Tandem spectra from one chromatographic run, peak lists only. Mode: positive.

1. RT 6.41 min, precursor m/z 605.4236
Peak m/z	Abund
101.0761	11
118.1280	9
128.0729	14
211.1442	16
215.1765	78
216.1793	12
242.1491	9
256.1295	116
257.1337	28
270.1456	9
324.2363	12
369.2115	86
370.2100	14
403.2621	16
409.2827	8
482.2997	27
483.2963	8
605.4235	1000

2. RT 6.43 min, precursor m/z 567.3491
Peak m/z	Abund
101.0765	133
128.0743	193
129.0774	21
145.0999	35
197.1304	22
214.1546	59
228.1355	37
242.1494	22
256.1291	1000
257.1326	140
270.1412	29
297.2425	47
341.2168	21
369.2125	167
370.2157	34
482.2944	21
564.4018	20

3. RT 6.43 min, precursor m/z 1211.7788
Peak m/z	Abund
645.4387	6
1211.7793	1000

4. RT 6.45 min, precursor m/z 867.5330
Peak m/z	Abund
256.1299	249
296.1963	270
355.1968	674
381.2490	391
440.2498	938
441.2534	251
442.2649	256
454.2647	251
509.3081	250
568.3091	183
612.4070	197
626.4235	1000
627.4260	358
666.4207	154
667.3781	688
668.3800	216
738.4167	207
823.4717	257

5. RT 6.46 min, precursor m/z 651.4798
Peak m/z	Abund
166.0986	88
177.1261	710
178.1310	81
195.1024	89
195.1360	108
196.1429	21
207.0995	98
221.1139	21
235.1332	26
319.2243	82
320.2278	43
337.2341	1000
338.2372	194
339.2381	26
353.1985	23
649.4474	90

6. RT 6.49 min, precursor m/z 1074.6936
Peak m/z	Abund
136.0767	26
214.1595	26
341.2027	24
355.2042	27
359.2210	29
371.2162	21
440.2066	19
440.2446	40
445.2000	18
495.2971	18
632.2160	22
653.3603	29
724.3845	20
765.5110	20
766.4916	29
809.4566	23
1072.6764	22
1074.6930	1000

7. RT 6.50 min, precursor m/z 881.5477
Peak m/z	Abund
296.1964	142
300.1543	321
381.2479	224
412.2544	148
413.2379	594
498.2910	276
512.3063	1000
513.3098	278
523.3221	171
608.3750	272
612.4068	482
613.4103	157
626.4231	178
725.4196	182
739.4347	391
740.4397	155
838.5062	127
839.5344	268

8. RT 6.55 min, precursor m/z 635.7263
Peak m/z	Abund
169.1356	113
197.1305	214
199.1092	591
214.1195	97
229.1566	96
242.1508	132
270.1449	1000
271.1475	140
282.1809	599
283.1850	124
299.1714	335
355.1961	985
356.2002	191
384.2241	187
395.2643	170
440.2498	354
441.2497	102
523.3214	114

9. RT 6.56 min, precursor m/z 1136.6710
Peak m/z	Abund
270.1447	93
355.1969	560
356.1968	95
440.2492	1000
441.2533	199
442.2538	50
568.3075	155
653.3631	662
654.3649	257
655.3652	70
738.4156	866
739.4158	319
740.4220	71
851.4993	239
852.5095	119
938.5339	61
1033.6096	75
1136.6763	84

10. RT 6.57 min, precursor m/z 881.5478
Peak m/z	Abund
184.0747	209
296.1971	229
300.1565	369
381.2519	316
413.2391	653
454.2642	184
498.2967	233
512.3082	1000
513.3113	366
612.4094	599
613.4142	198
622.3945	233
626.4231	208
648.4086	161
725.4197	411
726.4214	158
824.4918	204
853.5504	238

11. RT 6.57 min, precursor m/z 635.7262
Peak m/z	Abund
169.1340	253
197.1298	403
199.1094	627
242.1490	116
246.1836	98
270.1440	1000
271.1497	151
282.1808	659
283.1847	138
299.1708	191
355.1961	999
356.2052	211
357.2065	122
384.2301	152
395.2584	99
440.2494	369
492.3822	101
497.3133	91

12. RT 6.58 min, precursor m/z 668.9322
Peak m/z	Abund
118.1270	126
129.1061	108
212.1653	407
269.1855	946
270.1887	162
299.1704	307
340.2576	391
356.1907	192
368.2520	1000
369.2558	226
384.2228	161
441.2777	140
453.3047	594
454.3090	169
469.2748	188
512.2805	168
567.3482	116
597.3335	182

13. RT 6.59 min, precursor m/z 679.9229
Peak m/z	Abund
118.1262	202
129.1055	166
184.1720	78
212.1645	371
231.2080	111
242.1480	87
269.1859	912
270.1873	164
299.1735	94
340.2578	380
341.2605	75
356.1896	56
368.2531	1000
369.2566	329
453.3052	470
454.3048	161
608.3713	187
609.3764	104

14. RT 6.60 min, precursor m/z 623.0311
Peak m/z	Abund
289.9416	69
331.9524	123
333.9496	52
351.9608	81
353.9557	56
393.9700	253
413.9741	154
415.9727	150
455.9870	189
457.9843	54
475.9936	263
477.9873	451
478.9812	47
540.0040	978
541.0067	108
558.0143	368
559.0215	58
623.0308	1000

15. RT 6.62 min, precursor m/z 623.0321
Peak m/z	Abund
211.1449	51
289.9428	70
290.9259	53
324.2265	51
331.9521	108
351.9597	87
393.9696	204
395.9670	51
413.9742	158
415.9712	165
455.9873	211
457.9838	61
475.9931	202
477.9884	416
540.0047	1000
541.0098	131
558.0156	345
623.0310	974

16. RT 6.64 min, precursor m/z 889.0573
Peak m/z	Abund
296.1959	181
300.1572	481
381.2509	308
412.2511	123
413.2384	733
498.2918	320
509.3081	113
512.3043	1000
513.3113	349
523.3264	146
608.3764	251
612.4100	158
626.4216	440
634.3871	121
725.4205	152
739.4356	375
740.4390	199
853.5499	193

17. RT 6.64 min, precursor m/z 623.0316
Peak m/z	Abund
125.9961	47
289.9433	74
329.9571	42
331.9546	106
351.9574	86
353.9552	43
393.9704	217
413.9755	119
415.9742	147
455.9869	187
457.9807	64
475.9940	184
477.9876	364
478.9874	52
540.0057	904
541.0095	128
558.0160	315
623.0319	1000

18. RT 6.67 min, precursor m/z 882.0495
Peak m/z	Abund
296.1972	154
300.1567	330
381.2497	262
413.2383	463
414.2404	119
426.2698	143
498.2917	1000
499.2939	236
509.3089	123
537.3361	160
612.4074	585
613.4121	198
622.3927	191
725.4198	513
726.4240	202
824.4794	102
853.5529	238
854.5518	136

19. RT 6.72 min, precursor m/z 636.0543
Peak m/z	Abund
169.1357	166
197.1297	345
199.1088	621
214.1192	105
242.1504	161
270.1448	1000
271.1478	134
282.1806	748
283.1833	135
299.1704	367
327.2026	88
355.1964	967
356.1982	177
357.2111	114
384.2227	229
395.2644	198
440.2479	371
441.2526	95

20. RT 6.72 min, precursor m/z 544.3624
Peak m/z	Abund
107.0902	274
134.0493	342
145.1033	249
147.0827	122
147.1193	151
157.1036	673
159.1197	165
161.0968	164
171.1202	129
173.0982	1000
175.1127	738
176.1178	134
187.1145	365
189.1282	123
191.1075	238
197.1324	128
215.1445	189
377.3203	215

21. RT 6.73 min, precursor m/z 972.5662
Peak m/z	Abund
355.1978	350
440.2478	708
653.3573	473
654.3655	145
738.4116	583
739.4254	247
769.4785	272
790.4809	123
791.4665	1000
792.4712	337
793.4679	129
804.4958	492
805.4972	428
807.4376	206
851.4911	121
938.5269	114
968.5508	210
972.5527	247

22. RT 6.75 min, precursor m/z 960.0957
Peak m/z	Abund
282.1815	158
355.1970	511
440.2496	632
441.2519	159
523.3220	145
653.3606	553
654.3602	182
738.4174	666
739.4150	314
768.4948	339
769.4835	399
782.5157	871
783.5118	525
784.5157	169
790.4700	161
791.4641	1000
792.4686	332
851.5008	251

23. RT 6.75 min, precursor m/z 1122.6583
Peak m/z	Abund
270.1445	307
355.1984	993
440.2500	1000
441.2526	310
454.2648	195
468.2795	190
568.3055	228
653.3629	790
654.3633	292
667.3798	203
738.4182	719
739.4142	275
740.4172	165
752.4293	406
837.4885	263
851.5024	198
922.5253	201
1120.6870	165

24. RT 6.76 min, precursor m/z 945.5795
Peak m/z	Abund
270.1461	58
282.1822	126
355.1957	241
395.2644	95
440.2498	390
441.2511	86
523.3246	58
524.3087	60
652.3712	81
653.3610	253
654.3674	92
738.4202	271
739.4168	123
769.4835	1000
770.4871	398
771.4883	115
851.4940	74
922.5347	103

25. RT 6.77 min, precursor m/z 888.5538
Peak m/z	Abund
300.1559	347
381.2494	331
413.2403	733
426.2709	220
498.2921	1000
499.2935	257
509.3069	236
512.3063	875
537.3399	236
612.4095	525
622.3946	408
626.4236	618
627.4245	235
725.4202	674
726.4236	253
739.4382	429
853.5511	245
867.5716	269

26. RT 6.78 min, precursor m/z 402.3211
Peak m/z	Abund
119.0440	21
136.0656	1000
137.0677	61
149.0638	46
150.0713	22
151.0825	40
163.0799	27
358.2985	56
402.3221	411

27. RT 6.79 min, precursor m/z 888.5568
Peak m/z	Abund
296.1964	148
300.1552	322
381.2485	232
413.2382	537
414.2416	125
426.2693	114
498.2919	130
509.3091	112
512.3069	1000
513.3099	282
537.3370	131
612.4061	476
613.4111	167
622.3918	208
739.4364	379
740.4382	164
853.5510	216
854.5532	107

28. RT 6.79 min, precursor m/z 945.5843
Peak m/z	Abund
282.1814	84
355.1972	123
375.2240	51
395.2650	75
440.2501	235
441.2531	53
523.3225	58
652.3660	57
653.3614	198
654.3635	70
738.4152	272
739.4169	116
769.4827	1000
770.4864	415
771.4895	109
851.5023	91
922.5396	92
923.5421	45

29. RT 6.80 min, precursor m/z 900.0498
Peak m/z	Abund
232.1680	61
282.1405	92
296.1991	121
300.1557	382
413.2383	555
414.2401	89
498.2961	94
512.3071	1000
513.3061	186
612.4077	82
634.3907	292
635.4028	72
640.3694	74
739.4365	264
740.4357	115
838.5026	68
875.5348	244
876.5427	105

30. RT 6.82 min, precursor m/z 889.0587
Peak m/z	Abund
232.1650	84
282.1447	81
296.1951	122
300.1555	245
381.2482	202
413.2397	442
426.2686	104
512.3076	1000
513.3099	237
537.3395	79
612.4124	302
613.4043	91
622.3975	155
653.3993	82
739.4379	331
740.4454	114
853.5383	168
854.5506	104

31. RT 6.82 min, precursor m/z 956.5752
Peak m/z	Abund
282.1804	221
355.1982	490
395.2631	118
440.2496	773
441.2514	143
568.3066	131
653.3620	535
654.3651	155
738.4172	602
739.4155	260
768.4927	182
769.4854	730
770.4813	628
771.4789	162
783.4968	182
791.4662	1000
792.4723	379
851.4971	192

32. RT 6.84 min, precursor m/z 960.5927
Peak m/z	Abund
282.1827	167
355.1943	174
369.2134	243
375.2222	127
440.2506	329
454.2626	388
523.3232	131
653.3639	181
667.3757	218
738.4141	217
752.4306	266
753.4399	144
769.4829	1000
770.4899	372
783.4954	336
784.5029	144
791.4575	232
792.4692	142

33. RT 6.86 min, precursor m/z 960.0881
Peak m/z	Abund
282.1880	151
355.1966	461
369.2170	232
395.2664	199
440.2508	459
454.2644	407
652.3680	161
653.3611	283
667.3748	178
738.4189	433
739.4218	154
752.4288	324
769.4835	1000
770.4879	544
783.4995	700
784.5027	279
791.4658	168
865.5201	165

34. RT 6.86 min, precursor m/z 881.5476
Peak m/z	Abund
184.0767	521
270.1436	270
284.1575	174
296.1946	228
369.2113	511
381.2499	318
413.2364	196
468.2809	1000
469.2858	196
496.3160	252
498.3045	415
509.3046	221
612.4025	292
626.4232	366
627.4255	216
695.4193	233
709.4302	172
725.4235	279

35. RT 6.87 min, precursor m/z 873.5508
Peak m/z	Abund
184.0707	138
284.1590	372
327.1989	104
381.2503	267
397.2426	697
426.2713	125
482.2975	115
496.3115	1000
497.3174	404
537.3358	156
612.4071	450
613.4061	296
697.4561	182
709.4257	352
710.4358	109
809.4937	108
853.5715	152
854.5389	230

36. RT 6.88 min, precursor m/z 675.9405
Peak m/z	Abund
118.1273	100
184.0740	109
212.1659	525
283.1999	1000
284.2046	174
299.1703	233
328.1956	97
354.2736	170
356.1925	139
382.2675	901
383.2701	150
384.2210	102
467.3226	550
468.3262	120
469.2780	100
512.2844	158
597.3401	145
654.3550	92

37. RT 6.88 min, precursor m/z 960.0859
Peak m/z	Abund
270.1454	191
282.1818	202
355.1939	330
440.2474	458
441.2534	175
653.3622	385
654.3580	251
738.4127	401
739.4145	333
768.4991	177
769.4802	532
770.4879	239
783.4973	1000
784.5039	371
790.4800	230
791.4626	202
851.5060	161
852.5013	174

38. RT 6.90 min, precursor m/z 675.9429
Peak m/z	Abund
118.1251	110
184.0749	574
212.1651	294
213.1696	159
283.2015	1000
284.2091	233
299.1738	395
354.2760	174
356.1902	205
382.2704	916
383.2726	144
384.2270	167
467.3242	380
469.2742	259
512.2847	183
524.3371	178
581.3581	119
597.3297	131

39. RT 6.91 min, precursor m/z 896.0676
Peak m/z	Abund
296.1977	178
300.1567	398
381.2496	269
413.2388	591
414.2428	115
426.2703	133
509.3088	100
512.3049	1000
513.3102	365
537.3396	127
622.3934	210
626.4247	580
627.4307	181
739.4382	445
740.4414	198
838.5132	115
839.5143	98
867.5676	212

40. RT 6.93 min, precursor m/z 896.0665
Peak m/z	Abund
282.1416	97
296.1964	111
300.1528	331
381.2478	180
413.2389	393
414.2429	129
426.2706	160
509.3019	100
512.3074	1000
513.3120	274
537.3363	103
612.4153	97
622.3917	125
626.4258	313
627.4268	156
739.4381	234
740.4382	105
867.5703	131

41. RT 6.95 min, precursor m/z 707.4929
Peak m/z	Abund
121.1054	12
166.1020	8
178.1357	11
184.0756	73
220.1420	11
235.1339	14
243.2091	7
261.1449	32
262.1525	13
284.3319	7
327.2339	8
328.1678	8
334.1818	12
365.2705	17
369.1855	7
393.9554	7
447.2295	8
707.4929	1000

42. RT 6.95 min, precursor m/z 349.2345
Peak m/z	Abund
95.0959	57
107.0940	118
109.1058	78
121.0392	54
123.1229	53
135.1223	52
138.1316	73
139.1145	58
145.0906	61
158.1048	52
178.1607	53
180.1361	72
202.1087	78
220.1414	98
261.1458	1000
262.1470	212
277.2381	63
308.2593	308

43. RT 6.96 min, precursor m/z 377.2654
Peak m/z	Abund
107.0898	181
155.0900	76
157.1039	1000
159.1147	204
185.0764	76
193.1031	109
195.1174	88
197.1344	119
199.1462	86
209.1341	179
213.1642	78
221.1271	98
223.1468	159
249.1597	135
250.1698	127
251.1786	179
252.1851	153
375.3052	161

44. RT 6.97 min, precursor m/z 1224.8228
Peak m/z	Abund
368.2541	305
453.3062	791
454.3103	191
510.3271	140
540.3123	93
567.3492	448
568.3522	151
666.4186	695
667.4222	282
751.4715	1000
752.4742	485
753.4763	103
772.5215	97
808.4933	464
809.4977	203
921.5791	605
922.5842	323
923.5867	94

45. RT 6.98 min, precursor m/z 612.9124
Peak m/z	Abund
133.0899	212
177.1141	148
184.1721	215
212.1653	637
269.1859	1000
270.2161	253
284.3316	116
299.1710	189
340.2586	343
356.1930	231
368.2536	788
369.2567	189
415.2549	222
441.2806	172
453.3059	401
469.2754	162
568.3809	392
569.3826	107

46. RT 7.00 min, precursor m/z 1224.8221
Peak m/z	Abund
368.2519	286
369.2566	92
453.3042	1000
454.3104	259
510.3246	177
567.3502	495
568.3546	108
666.4197	549
667.4200	198
751.4714	984
752.4751	431
753.4764	108
808.4949	357
809.5044	233
921.5793	508
922.5829	296
923.5756	117
1020.6742	74

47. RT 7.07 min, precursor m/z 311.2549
Peak m/z	Abund
109.1066	31
110.0861	33
112.0790	31
125.0966	37
133.1019	41
147.1200	98
151.1474	31
156.1807	41
179.1493	33
268.3011	31
277.2113	42
280.2696	41
294.2784	39
296.3310	105
305.1953	35
308.9175	40
311.2566	1000

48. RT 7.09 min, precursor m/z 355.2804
Peak m/z	Abund
97.0527	54
100.1174	73
122.0448	60
135.0854	116
136.1198	62
147.0831	101
148.1097	56
180.1788	52
187.1471	51
189.1534	60
245.2221	60
259.1238	50
284.3357	60
296.3313	250
321.1975	52
338.3786	746
339.3780	186
355.2844	1000

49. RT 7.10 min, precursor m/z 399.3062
Peak m/z	Abund
115.0453	63
123.1023	41
151.1131	40
161.1380	41
175.0204	42
184.0797	61
187.0995	38
201.1309	42
270.3145	46
283.2803	73
311.2946	159
312.3059	45
313.9393	46
325.1460	58
352.3549	86
354.3761	48
365.3034	38
399.3079	1000

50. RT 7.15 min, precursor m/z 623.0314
Peak m/z	Abund
289.9427	82
329.9569	53
331.9532	161
351.9601	98
353.9566	73
373.9651	59
393.9711	263
413.9746	171
415.9705	149
455.9857	238
457.9811	93
475.9922	241
477.9884	446
478.9872	53
540.0053	1000
541.0080	112
558.0167	362
623.0321	936

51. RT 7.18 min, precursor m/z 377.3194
Peak m/z	Abund
107.0906	67
121.1077	47
135.1207	53
142.0820	61
149.1362	119
155.0891	49
157.1042	1000
158.1085	116
159.1192	566
160.1233	77
171.1182	154
173.1352	43
185.1346	56
197.1349	103
237.1629	44
251.1811	34
253.1937	58
377.3187	556

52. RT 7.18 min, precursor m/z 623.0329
Peak m/z	Abund
287.9465	47
289.9424	65
290.9278	44
331.9519	109
333.9491	41
351.9610	65
393.9703	204
395.9649	52
413.9767	136
415.9713	135
455.9862	184
457.9832	71
475.9930	248
477.9888	402
540.0049	985
541.0063	140
558.0173	310
623.0306	1000

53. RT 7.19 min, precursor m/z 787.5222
Peak m/z	Abund
105.0780	31
107.0908	93
109.1054	451
110.1092	73
123.1223	116
127.1150	585
128.1182	59
133.1044	441
134.1086	57
151.1150	667
152.1172	100
169.1244	707
170.1290	72
184.0750	1000
185.0789	97
187.1354	313
229.1459	59
337.2350	49

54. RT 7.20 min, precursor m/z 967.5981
Peak m/z	Abund
270.1450	90
282.1820	110
355.1973	234
395.2661	146
453.3120	84
468.2823	159
510.3336	68
596.3369	69
652.3697	60
681.3976	226
682.4003	75
766.4505	326
767.4502	136
769.4858	1000
770.4885	402
771.4833	108
879.5352	124
880.5390	80

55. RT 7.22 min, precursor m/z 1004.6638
Peak m/z	Abund
468.3273	5
758.5156	48
759.5203	28
944.6445	7
945.6374	7
1004.6653	1000

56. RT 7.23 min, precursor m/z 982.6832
Peak m/z	Abund
213.1954	83
255.1711	208
270.1836	53
270.2186	201
340.2602	335
341.2656	65
346.2601	122
368.2539	1000
369.2574	244
370.2650	58
459.3463	86
467.3224	869
468.3245	259
469.3210	55
516.3680	68
524.3438	709
525.3456	244
637.4258	152

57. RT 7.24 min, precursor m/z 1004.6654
Peak m/z	Abund
121.0704	14
135.1169	19
183.1221	13
199.1456	13
225.1077	13
261.2199	17
333.2021	16
368.2519	30
396.2596	14
400.2593	16
437.2690	14
467.3214	21
508.3267	13
758.5079	110
759.5252	81
760.5040	14
1002.6507	33
1004.6624	1000

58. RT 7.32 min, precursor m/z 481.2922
Peak m/z	Abund
123.1230	15
133.0940	32
137.0567	10
153.1042	10
219.1725	13
275.2095	10
335.2083	12
355.2229	497
356.2260	152
357.2301	31
373.2325	33
396.2512	14
479.2480	12
481.2905	1000

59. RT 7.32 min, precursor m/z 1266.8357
Peak m/z	Abund
368.2540	232
453.3059	724
454.3091	185
510.3260	136
540.3129	79
567.3511	409
568.3537	116
666.4183	642
667.4216	264
751.4714	1000
752.4742	416
753.4760	110
808.4942	442
809.4982	217
814.5297	102
921.5764	579
922.5807	276
923.5816	82

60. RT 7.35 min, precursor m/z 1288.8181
Peak m/z	Abund
135.0710	35
149.0511	37
151.1156	49
241.1583	54
358.2144	47
365.1740	37
415.2523	35
430.9706	37
471.2133	36
515.3718	39
554.2738	35
652.3935	35
657.5226	43
827.5123	62
843.4769	38
849.4990	51
851.5009	46
1288.8171	1000

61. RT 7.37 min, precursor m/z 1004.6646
Peak m/z	Abund
151.0747	79
161.0992	67
241.2330	50
268.2899	42
331.1515	41
368.2562	46
373.1734	42
385.2007	39
469.2899	42
486.3211	39
513.3011	42
521.3664	39
548.2971	40
758.5186	167
759.5313	100
945.6303	48
1001.6238	53
1004.6663	1000

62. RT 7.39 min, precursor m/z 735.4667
Peak m/z	Abund
207.1010	286
263.1237	291
335.1469	283
407.2437	242
423.2339	274
445.2545	300
447.2348	1000
448.2408	246
451.3185	396
452.3205	366
461.2476	415
487.2673	494
501.2809	234
557.3445	274
573.3419	296
575.3517	443
607.3441	560
647.3776	614

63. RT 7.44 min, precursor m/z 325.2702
Peak m/z	Abund
129.0739	160
147.1122	160
161.1381	224
184.0871	169
207.1740	172
219.1505	166
225.1147	305
238.1550	172
265.1285	202
323.3454	281
325.2703	1000

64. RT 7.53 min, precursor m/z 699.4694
Peak m/z	Abund
184.0742	158
199.1808	115
212.1623	184
256.2056	92
269.1864	290
270.1884	154
271.1356	90
340.2558	238
368.2514	525
369.2583	159
453.3129	138
455.2632	154
554.3704	276
582.2453	145
637.3003	114
638.3038	156
659.2855	1000
660.2893	513

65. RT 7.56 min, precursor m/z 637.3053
Peak m/z	Abund
147.1189	205
148.1204	37
163.0172	37
239.0475	137
295.1112	50
337.0222	619
338.0239	65
393.0845	794
394.0871	145
469.1130	119
470.1168	32
525.1779	555
526.1812	127
527.1884	34
581.2424	1000
582.2450	325
583.2443	67
637.3020	146

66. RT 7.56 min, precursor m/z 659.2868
Peak m/z	Abund
121.1080	32
173.1110	40
177.1352	33
179.1293	30
223.1399	32
253.1030	33
261.2254	70
270.3033	30
273.1822	35
275.1971	59
277.2193	38
283.1929	39
348.2750	34
391.1654	43
429.2422	34
583.2363	47
639.3530	58
659.2875	1000

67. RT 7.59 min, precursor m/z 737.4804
Peak m/z	Abund
184.0760	323
207.0980	165
263.1241	280
335.1468	263
423.2341	187
445.2494	183
447.2319	1000
448.2418	290
461.2517	333
462.2462	161
519.2534	191
559.3649	151
573.3462	329
577.3716	405
578.3745	145
607.3477	342
608.3413	155
737.4857	307

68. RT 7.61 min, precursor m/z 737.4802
Peak m/z	Abund
184.0754	583
207.0983	239
335.1467	188
377.1901	303
423.2335	230
435.2374	200
445.2612	179
447.2354	1000
461.2509	634
487.2616	163
559.3563	208
573.3494	271
575.3713	175
577.3681	337
607.3442	427
735.4668	294
735.5037	240
737.4800	352

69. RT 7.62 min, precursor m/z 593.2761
Peak m/z	Abund
119.0897	31
125.0974	34
185.1326	47
198.0447	33
235.1354	45
280.2363	51
284.3321	66
312.1261	31
340.3895	48
433.3091	32
462.2399	34
473.2565	30
505.2150	40
533.2552	241
534.2627	103
565.2778	36
590.6587	108
593.2770	1000

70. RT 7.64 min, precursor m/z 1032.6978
Peak m/z	Abund
97.1086	19
259.1971	16
263.1126	16
296.1963	20
317.2085	17
355.1985	32
436.2307	19
440.2451	27
453.2964	18
467.3110	17
524.3523	16
631.4325	22
653.3508	21
682.3969	17
758.5153	84
759.5094	38
944.6761	18
1032.6982	1000

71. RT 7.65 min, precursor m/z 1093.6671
Peak m/z	Abund
319.1519	116
461.2604	94
501.2548	102
589.3451	119
615.3512	115
666.6429	281
667.6406	245
668.6523	149
713.4147	88
715.4467	97
739.4316	100
741.4515	104
933.5683	221
934.5580	145
947.5754	125
1005.5940	90
1091.6566	83
1093.6707	1000

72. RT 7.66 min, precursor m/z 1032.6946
Peak m/z	Abund
173.0881	77
184.0738	70
198.8675	75
213.1237	68
242.1492	75
270.1580	66
299.1670	97
355.1977	224
368.2527	79
384.2302	65
440.2510	115
567.3532	84
568.3506	175
593.2780	72
653.3609	66
751.4616	91
1029.7256	70
1032.6920	1000

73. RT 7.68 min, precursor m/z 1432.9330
Peak m/z	Abund
682.6357	14
683.6352	11
1042.6470	14
1043.6733	8
1430.8955	6
1432.9331	1000

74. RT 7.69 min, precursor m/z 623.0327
Peak m/z	Abund
287.9474	45
289.9430	57
331.9543	105
351.9583	94
393.9697	219
395.9710	49
413.9758	145
415.9727	117
455.9885	201
457.9843	64
475.9928	229
477.9891	395
478.9904	49
540.0062	955
541.0101	117
558.0168	306
559.0173	49
623.0331	1000

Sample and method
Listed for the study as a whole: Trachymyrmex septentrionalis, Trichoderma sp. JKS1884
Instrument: maXis
Treatment: PBS control
Material: ants
Time: day 4
Extract: dichloromethane:methanol 2:1
Dataset: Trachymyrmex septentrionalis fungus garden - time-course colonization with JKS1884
